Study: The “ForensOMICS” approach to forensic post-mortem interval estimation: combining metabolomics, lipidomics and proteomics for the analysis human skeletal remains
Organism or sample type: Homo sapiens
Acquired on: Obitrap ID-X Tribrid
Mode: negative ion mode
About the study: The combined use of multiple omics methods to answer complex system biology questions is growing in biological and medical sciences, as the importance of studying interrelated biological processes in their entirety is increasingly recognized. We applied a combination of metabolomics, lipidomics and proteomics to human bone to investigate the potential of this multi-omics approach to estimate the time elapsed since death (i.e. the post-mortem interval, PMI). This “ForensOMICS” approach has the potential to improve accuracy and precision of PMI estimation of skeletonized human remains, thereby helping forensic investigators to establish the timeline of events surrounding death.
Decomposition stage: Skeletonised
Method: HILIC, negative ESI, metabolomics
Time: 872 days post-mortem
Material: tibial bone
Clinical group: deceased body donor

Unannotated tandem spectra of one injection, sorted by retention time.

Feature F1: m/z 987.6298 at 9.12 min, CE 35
strong (>30%): 146.9602 174.9551 941.7814
medium (5-30%): 124.9286 180.9471 259.7758 454.8923 487.1962 941.6813

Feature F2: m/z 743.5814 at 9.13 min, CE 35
strong (>30%): 104.0170 138.8741 331.6904 356.9064 480.6691 697.3799

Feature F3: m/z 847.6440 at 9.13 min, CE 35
strong (>30%): 797.6519
medium (5-30%): 161.9827 168.0423 185.1132 219.2352 263.9717 453.7148 585.0534 669.5653 696.9565 768.5784 847.6404
weak (<5%): 110.9154 121.8883 126.0061

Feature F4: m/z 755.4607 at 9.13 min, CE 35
strong (>30%): 577.3577 709.4539
medium (5-30%): 114.8763 158.9749 160.1628 232.2583 262.1031 263.2939 281.3232 326.4000 394.2191 482.4582 577.3147 619.4069
weak (<5%): 95.9698 98.1002

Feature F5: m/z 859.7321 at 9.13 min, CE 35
strong (>30%): 799.6580
medium (5-30%): 168.0422 281.2473 795.5606 798.6539 859.7325

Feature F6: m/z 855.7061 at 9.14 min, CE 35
strong (>30%): 279.2312 281.2468 573.4497 809.6669 855.7039
medium (5-30%): 171.1017 293.2107 311.2209 390.3707 575.4649 647.6163
weak (<5%): 391.3749 457.0634 734.0880 743.1537

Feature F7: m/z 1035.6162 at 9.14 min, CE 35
strong (>30%): 100.9857 102.9338 103.0154 105.0186 119.8889 129.9230 131.8336 154.0541 251.7786 304.9581 313.2000 669.2567 892.8303 924.9141

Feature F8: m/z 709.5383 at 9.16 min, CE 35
strong (>30%): 112.9857 139.0845 153.8036 158.0445 239.0842 301.2761 399.7325 399.7605 515.9833 522.6343 626.6980

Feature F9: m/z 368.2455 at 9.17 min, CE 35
strong (>30%): 224.0763 296.0965 324.0919
medium (5-30%): 62.9022 93.0129 129.8865 141.8800 199.0450 254.0502 261.1240 291.3285 291.8903 313.6861 360.7078

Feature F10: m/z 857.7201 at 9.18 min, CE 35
strong (>30%): 281.2468 797.6509 857.7195
medium (5-30%): 168.0420 293.2105 311.2208 575.4653
weak (<5%): 211.1326 593.4763

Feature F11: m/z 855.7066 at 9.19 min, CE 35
strong (>30%): 809.6668
medium (5-30%): 279.2311 281.2467 293.2102 311.2209 390.3717 391.3755 573.4498 575.4650 647.6146 855.7038
weak (<5%): 171.1015 646.6138

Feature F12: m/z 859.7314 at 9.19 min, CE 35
strong (>30%): 799.6659
medium (5-30%): 168.0419 281.2468 859.7307

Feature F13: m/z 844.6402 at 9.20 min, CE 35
strong (>30%): 785.6509
medium (5-30%): 168.0419

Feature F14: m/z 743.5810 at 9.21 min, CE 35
strong (>30%): 264.2775 399.9245 463.9582 537.0908 697.3829 719.4297
medium (5-30%): 92.0196 93.9900 94.9832 96.0941 171.9664 179.9229 353.1868 354.1999

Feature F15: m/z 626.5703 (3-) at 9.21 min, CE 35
strong (>30%): 173.4059
medium (5-30%): 165.0913 166.7174 175.8507 219.5084 283.8580 288.9341 317.1218 452.9692 515.8809 565.8307 573.8884 628.5433 737.4665 855.0930 869.5623

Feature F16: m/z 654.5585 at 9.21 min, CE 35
strong (>30%): 654.5579
medium (5-30%): 106.1133 232.8982 321.2134 335.1378 608.5646

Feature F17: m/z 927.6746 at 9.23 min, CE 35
strong (>30%): 112.9850 240.1008 281.2474 631.7256 785.3753 799.6680 881.7018
medium (5-30%): 94.0312

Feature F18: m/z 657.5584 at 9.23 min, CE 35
strong (>30%): 154.0858 194.1522 204.2227 211.0634 338.7973 355.8055

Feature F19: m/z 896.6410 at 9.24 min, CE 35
strong (>30%): 112.9849
medium (5-30%): 110.9074 114.8779 120.8396 147.9782 194.1561 327.2299 489.4906 510.9789 702.5707

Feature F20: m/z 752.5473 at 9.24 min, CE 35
strong (>30%): 100.9329 115.9200 158.9746 706.4962
medium (5-30%): 93.9068 109.9151 109.9975 112.9851 191.9046

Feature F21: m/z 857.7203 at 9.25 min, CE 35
strong (>30%): 799.6660
medium (5-30%): 168.0420 281.2468 282.2503
weak (<5%): 577.4733 795.5579

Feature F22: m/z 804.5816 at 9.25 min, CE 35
strong (>30%): 100.9330 115.9202 158.9745 211.0635
medium (5-30%): 100.9451 108.9122 191.0168 196.0207 233.2296 363.0119 610.2661 796.4321

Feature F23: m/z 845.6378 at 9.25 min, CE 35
strong (>30%): 785.6505
medium (5-30%): 168.0421 845.6485

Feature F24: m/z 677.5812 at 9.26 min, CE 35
strong (>30%): 80.0655 84.0086 154.0503 167.8102 174.9764 441.1622 548.1393 592.5640

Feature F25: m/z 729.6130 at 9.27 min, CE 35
strong (>30%): 84.0089 104.0403 104.8712 106.0974 243.0239 310.0659 375.4605 421.2412 481.9282 486.1990 644.6004 648.2528

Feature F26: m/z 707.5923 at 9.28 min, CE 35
strong (>30%): 112.9857
medium (5-30%): 268.1658 315.1435 346.2416 384.3441 410.4794 468.5560

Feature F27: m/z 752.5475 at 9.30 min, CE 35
strong (>30%): 100.9329 115.9200 158.9746
medium (5-30%): 112.9850 554.4410 706.5010
weak (<5%): 145.8946 153.1456 154.8352 245.9031 284.7050

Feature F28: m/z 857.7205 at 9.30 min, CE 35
strong (>30%): 281.2470 282.2505 576.4697 577.4727 799.6662
medium (5-30%): 168.0421 283.2534 293.2109 294.2145 295.2253 311.2213 312.2247 313.2278 561.4851 575.4651 595.4866 795.5589
weak (<5%): 279.2317 777.5531

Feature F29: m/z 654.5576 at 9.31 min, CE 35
strong (>30%): 654.5572
medium (5-30%): 98.0549 107.0959 153.9196 154.1767 169.8513 176.1983 202.7581 304.9135 316.8073 389.0970 472.5039 588.5396

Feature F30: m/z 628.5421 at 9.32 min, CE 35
strong (>30%): 628.5420
medium (5-30%): 97.0942 139.8666 161.1729 206.0356 285.9887 424.9079

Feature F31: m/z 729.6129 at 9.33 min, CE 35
strong (>30%): 84.0090 141.8689 365.8210 622.9124 644.5992 653.0832 717.7629
medium (5-30%): 414.9023

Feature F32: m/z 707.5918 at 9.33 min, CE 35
strong (>30%): 112.9858
medium (5-30%): 113.9890 117.9428 152.9502 154.9904 254.0089 262.0092 328.2050 385.9342 399.7362

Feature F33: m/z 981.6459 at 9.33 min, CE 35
strong (>30%): 112.9850 785.6521
medium (5-30%): 106.0977 134.0593 135.1167 180.9721 499.4400 585.2983 691.3389 911.2466 935.6663

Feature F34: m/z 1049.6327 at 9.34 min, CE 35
strong (>30%): 112.9849 247.2459 312.0074 345.2298 353.7397 361.1701 412.9366 710.2426 977.0682
medium (5-30%): 113.8525 125.9606

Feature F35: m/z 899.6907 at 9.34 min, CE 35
strong (>30%): 93.0599 151.8872 233.9051 386.0677 400.0130 575.3544 773.6695

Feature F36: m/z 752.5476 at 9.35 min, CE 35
strong (>30%): 100.9330 112.9850 115.9200 158.9746 706.4976
medium (5-30%): 93.8629 107.0227 207.0996 228.0833 285.1909 344.2894

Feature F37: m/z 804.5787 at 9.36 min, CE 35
strong (>30%): 100.9329 115.9199 158.9745
medium (5-30%): 143.0779 144.8419 146.1821 149.9532 151.0856 181.9995 211.0641 220.9465 256.0161 626.5017

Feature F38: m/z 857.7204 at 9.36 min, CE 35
strong (>30%): 281.2471 282.2505 577.4724 795.5609 799.6652
medium (5-30%): 168.0421 283.2533 293.2103 294.2141 311.2209 312.2251 318.0135 355.0217 379.0979 441.2198 527.6826 551.2885 575.4665 576.4683 718.0492 777.5507 813.6637

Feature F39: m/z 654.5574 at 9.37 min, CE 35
strong (>30%): 654.5574
medium (5-30%): 112.9848 243.8501 445.0974 490.3142 604.4661

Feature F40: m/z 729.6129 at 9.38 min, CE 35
strong (>30%): 153.2025 170.9691 174.0836 235.2907 270.1879 427.2564 469.0517 644.5998 683.5942

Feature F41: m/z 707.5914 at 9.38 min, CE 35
strong (>30%): 200.9856 303.0039 376.2856 381.8946 407.9304 410.4288 431.4872 662.5560

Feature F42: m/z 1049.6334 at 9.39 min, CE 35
strong (>30%): 106.8648 112.9848 122.0402 133.0890 133.1483 137.9860 153.0660 172.9386 172.9532 224.8115 232.1578 234.2210 259.1325 273.0924 289.2220

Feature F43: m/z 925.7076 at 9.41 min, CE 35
strong (>30%): 281.2469 857.7206 879.7018 925.7084
medium (5-30%): 171.1016 219.2182 263.1560 293.2102 311.2213 326.9165 331.8695 381.1541 405.6881 441.1051 471.3329 493.7875 575.4650 638.4306 819.5791
weak (<5%): 171.9396

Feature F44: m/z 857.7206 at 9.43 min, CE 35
strong (>30%): 281.2469 575.4656 857.7203
medium (5-30%): 171.1016 293.2105 311.2211 593.4763

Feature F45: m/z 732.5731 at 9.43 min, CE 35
strong (>30%): 627.5167 687.4343 687.5764
medium (5-30%): 104.0589 112.9849 182.8987 184.2140 328.2403 396.2529 480.1776 548.2981 592.7008 669.5660

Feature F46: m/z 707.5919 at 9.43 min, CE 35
strong (>30%): 139.8715 274.3032 293.3304 348.8689 383.9039 446.0367

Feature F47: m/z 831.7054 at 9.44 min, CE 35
strong (>30%): 112.9849 255.2313 281.2471 311.2211 549.4506 771.6343 785.6688 831.7048
medium (5-30%): 137.0105 210.8040 253.2161 293.2107 319.3225 460.5532 500.9421 575.4651 795.5604

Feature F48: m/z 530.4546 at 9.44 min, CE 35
strong (>30%): 530.4547
weak (<5%): 84.0084 84.0109 89.9986 90.0992 110.9539 145.0685 168.9028 259.1591 291.9040 481.6797

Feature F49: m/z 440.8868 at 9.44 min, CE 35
strong (>30%): 146.9604 174.9551 304.9125
medium (5-30%): 314.9965

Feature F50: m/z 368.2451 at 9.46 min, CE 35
strong (>30%): 224.0760 296.0968 307.9665 324.0917
medium (5-30%): 65.0344 67.0908 140.8199 334.7903

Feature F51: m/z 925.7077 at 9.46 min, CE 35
strong (>30%): 281.2471 857.7205 879.7018 925.7075
medium (5-30%): 171.1017 293.2103 311.2211 575.4632 705.4993 747.5443 819.5809 847.4669
weak (<5%): 222.1669 435.7733 565.7836 593.0142 703.7852

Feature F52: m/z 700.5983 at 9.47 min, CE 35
strong (>30%): 654.4393 700.6056
medium (5-30%): 122.0488 211.2512 260.1365 266.0824 423.8056 579.7360 611.0875

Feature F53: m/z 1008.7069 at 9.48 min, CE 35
strong (>30%): 972.7306 1008.7080
medium (5-30%): 132.0723 165.8753 226.2833 252.8180 265.0040 418.0388 567.5481 606.2314 606.9370 660.7557 696.1044 716.0923 722.7100 853.4857

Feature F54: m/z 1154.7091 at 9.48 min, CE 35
strong (>30%): 112.9851 972.7301 1040.7141
medium (5-30%): 110.9700 111.1380 168.8010 220.9799 285.1910 304.1828 487.9058 702.0604 754.1729

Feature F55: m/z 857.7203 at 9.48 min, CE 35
strong (>30%): 281.2471 575.4656 857.7200
medium (5-30%): 171.1017 293.2106 311.2211 593.4767

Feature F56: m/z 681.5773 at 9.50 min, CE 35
strong (>30%): 295.2258 681.5781
medium (5-30%): 203.0733 215.9666 318.7119

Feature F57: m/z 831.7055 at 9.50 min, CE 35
strong (>30%): 112.9849 255.2315 281.2469 549.4501 771.6354 831.7050
medium (5-30%): 125.9089 131.0836 148.9350 171.1013 235.7582 278.8096 293.2108 295.2272 311.2213 392.4718 422.3930 463.5065 508.9125 575.4652 785.6665 795.5602

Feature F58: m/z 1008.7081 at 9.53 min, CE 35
strong (>30%): 972.7296 1008.7079
medium (5-30%): 187.9637 211.8690 252.7474 345.0655 411.6623 529.4898 621.1206 731.4383 805.0466 894.9793
weak (<5%): 102.8565 109.0871 125.9668 163.0556 183.0014

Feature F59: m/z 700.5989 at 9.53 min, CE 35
strong (>30%): 700.6024
medium (5-30%): 154.9894 404.2342 517.0522 522.3436

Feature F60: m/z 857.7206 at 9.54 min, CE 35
strong (>30%): 281.2468 575.4648 857.7192
medium (5-30%): 171.1015 293.2104 311.2209 593.4758
